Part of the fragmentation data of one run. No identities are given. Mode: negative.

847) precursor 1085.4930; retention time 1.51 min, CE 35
productMz <- c(662.5995, 584.3925, 463.0836, 404.0302, 400.8994, 296.2058, 264.8918, 260.7779, 229.9634, 199.7717, 196.1615, 168.9314, 145.1535, 127.9191)
rel <- c(77, 78, 73, 74, 76, 87, 100, 73, 71, 78, 63, 56, 64, 69)

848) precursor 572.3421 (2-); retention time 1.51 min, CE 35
productMz <- c(919.2608, 526.3348, 480.2957, 393.5995, 363.8047, 296.2427, 232.5572, 215.1016, 173.4057, 162.7465, 153.6006, 146.6269, 142.7867, 142.7229, 136.1387, 119.6174, 119.3998, 107.6167, 107.6127)
rel <- c(11, 32, 25, 11, 10, 10, 9, 10, 100, 8, 10, 9, 8, 8, 7, 7, 7, 8, 10)

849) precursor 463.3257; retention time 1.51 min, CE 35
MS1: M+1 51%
productMz <- c(443.9807, 403.1031, 380.6681, 286.2136, 249.2285, 246.2945, 223.8891, 157.2053, 129.9125, 120.0872, 97.0982)
rel <- c(92, 100, 91, 92, 74, 91, 77, 73, 96, 77, 84)

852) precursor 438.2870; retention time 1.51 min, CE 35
productMz <- c(263.0143, 203.7300, 173.4092, 166.3135, 148.5265, 148.5196, 143.1396, 140.3582, 138.6173, 68.5422)
rel <- c(16, 15, 100, 14, 16, 17, 16, 14, 15, 16)

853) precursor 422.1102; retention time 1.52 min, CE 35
productMz <- c(376.1055, 244.0089, 164.9622, 106.0444, 89.0239)
rel <- c(50, 100, 39, 39, 63)

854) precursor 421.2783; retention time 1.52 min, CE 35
productMz <- c(357.2820, 236.9666, 207.7890, 104.0060, 102.8640, 98.8989, 89.0238, 85.8772, 79.0008, 77.9425)
rel <- c(51, 13, 11, 11, 11, 11, 100, 11, 12, 11)

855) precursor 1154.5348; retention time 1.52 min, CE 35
productMz <- c(1154.5449, 941.2162, 484.7814, 422.3672, 241.3000, 131.8521)
rel <- c(100, 91, 73, 63, 73, 54)

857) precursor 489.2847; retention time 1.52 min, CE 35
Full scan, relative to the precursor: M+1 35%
productMz <- c(237.8810, 210.8958, 173.0622, 145.9092, 143.9195, 140.8331, 112.9849, 80.9306, 68.9953)
rel <- c(5, 5, 5, 4, 5, 5, 100, 4, 26)

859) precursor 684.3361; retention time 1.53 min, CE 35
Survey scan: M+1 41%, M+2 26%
productMz <- c(277.1749, 140.0317, 138.0909, 118.9996, 112.9848)
rel <- c(16, 14, 15, 15, 100)

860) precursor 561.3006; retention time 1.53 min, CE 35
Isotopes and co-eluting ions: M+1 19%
productMz <- c(541.3904, 463.6535, 441.5188, 431.3803, 373.9604, 193.9939, 183.0629, 178.1255, 112.9849, 91.8764, 90.0427)
rel <- c(16, 21, 16, 18, 17, 17, 15, 18, 100, 15, 17)

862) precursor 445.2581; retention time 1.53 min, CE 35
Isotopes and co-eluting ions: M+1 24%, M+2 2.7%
productMz <- c(112.9849, 68.9952)
rel <- c(100, 37)

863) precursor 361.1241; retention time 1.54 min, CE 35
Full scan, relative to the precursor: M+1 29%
productMz <- c(359.2031, 344.6937, 281.8873, 227.1765, 215.7522, 127.1163, 100.9950, 93.0366, 61.9878)
rel <- c(7, 6, 7, 7, 6, 6, 6, 6, 100)

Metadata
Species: Homo sapiens
Instrument: Obitrap ID-X Tribrid
This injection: decomposition stage: Skeletonised; time: 834 days post-mortem; material: tibial bone; clinical group: deceased body donor; method: HILIC, negative ESI, metabolomics
Study: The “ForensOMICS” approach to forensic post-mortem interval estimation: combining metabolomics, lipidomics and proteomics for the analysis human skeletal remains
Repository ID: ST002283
